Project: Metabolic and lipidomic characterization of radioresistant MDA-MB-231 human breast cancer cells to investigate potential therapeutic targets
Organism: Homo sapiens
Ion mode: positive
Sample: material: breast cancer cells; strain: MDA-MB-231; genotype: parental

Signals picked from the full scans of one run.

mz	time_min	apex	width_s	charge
611.8	1.63	2.4e4	13	-
606.8	1.63	2.0e4	4	-
772.7	1.63	2.0e4	11	-
562.6	1.63	1.8e4	2	-
811.1	1.63	1.6e4	4	-
785.4	1.63	3.1e4	12	-
626.9	1.63	2.5e4	3	-
748.5	1.63	2.4e4	5	1
773.4	1.63	1.8e4	2	-
1070.6	1.63	1.8e4	3	-
1053.8	1.63	1.7e4	1	-
821.4	1.63	2.5e4	7	-
642.2	1.63	2.2e4	1	-
813.5	1.63	2.0e4	2	-
624.4	1.63	2.0e4	2	-
1033.8	1.63	1.8e4	3	-
777.0	1.63	1.8e4	9	-
782.7	1.63	3.3e4	2	1
833.0	1.63	2.4e4	3	-
641.2	1.63	1.9e4	7	-
624.1	1.63	1.7e4	3	-
594.4	1.64	3.4e4	8	-
759.1	1.64	3.1e4	1	-
768.5	1.64	3.0e4	4	1
805.4	1.64	2.4e4	5	-
532.1	1.64	2.4e4	2	-
816.2	1.64	2.3e4	4	-
735.4	1.64	2.0e4	2	-
706.7	1.64	1.8e4	3	-
671.2	1.64	1.7e4	16	-
1055.5	1.64	1.6e4	4	-
809.1	1.64	1.6e4	1	-
759.1	1.64	3.5e4	10	-
1009.5	1.64	3.0e4	1	-
774.5	1.64	2.0e4	4	-
631.0	1.64	1.7e4	5	-
809.8	1.64	1.7e4	5	-
758.4	1.64	3.2e4	1	-
775.2	1.64	2.1e4	3	-
561.2	1.64	1.8e4	5	-
799.4	1.64	1.8e4	5	-
986.4	1.64	1.7e4	5	-
746.6	1.64	3.0e4	5	-
593.7	1.64	2.4e4	3	-
592.0	1.64	1.9e4	4	-
719.5	1.64	2.2e4	5	-
719.8	1.64	2.1e4	3	-
730.5	1.64	1.8e4	6	-
943.8	1.65	1.7e4	2	-
795.6	1.65	1.7e4	5	-
564.2	1.65	2.7e4	5	-
627.2	1.65	2.4e4	4	1
792.2	1.65	1.9e4	5	-
1032.4	1.65	1.8e4	2	-
633.2	1.65	1.6e4	3	-
1027.6	1.65	1.6e4	3	-
592.9	1.65	2.9e4	12	-
834.9	1.65	2.1e4	6	-
642.6	1.65	1.9e4	5	-
535.2	1.65	1.8e4	1	-
617.1	1.65	1.7e4	4	-
537.2	1.65	1.6e4	6	-
812.7	1.65	1.6e4	3	-
790.1	1.65	2.4e4	7	-
704.4	1.65	2.1e4	8	-
774.2	1.65	2.0e4	1	-
622.7	1.65	1.9e4	13	-
685.1	1.65	1.9e4	7	-
835.4	1.65	1.8e4	3	-
763.6	1.65	1.7e4	7	-
832.8	1.65	3.1e4	3	-
817.0	1.65	3.1e4	4	-
704.5	1.65	2.3e4	10	-
585.1	1.65	2.3e4	3	-
624.4	1.65	2.1e4	1	-
628.2	1.65	1.9e4	6	-
616.1	1.65	1.8e4	2	-
777.5	1.65	1.7e4	7	-
532.2	1.66	2.2e4	4	-
640.3	1.66	1.7e4	6	-
773.6	1.66	1.7e4	13	-
677.2	1.66	1.7e4	8	-
1071.6	1.66	1.6e4	3	-
734.6	1.66	3.4e4	1	1
986.1	1.66	2.2e4	1	-
1036.2	1.66	2.1e4	11	-
774.8	1.66	2.0e4	1	-
608.1	1.66	2.0e4	2	-
1043.2	1.66	1.7e4	3	-
1014.4	1.66	2.9e4	11	-
718.4	1.66	2.4e4	3	-
782.4	1.66	2.4e4	1	-
579.5	1.66	2.2e4	1	-
822.9	1.66	2.2e4	6	-
687.2	1.66	2.0e4	4	-
1069.7	1.66	1.6e4	6	-
798.6	1.66	2.1e4	6	-
826.3	1.66	1.8e4	3	-
597.9	1.66	1.7e4	5	-
612.9	1.67	2.1e4	7	-
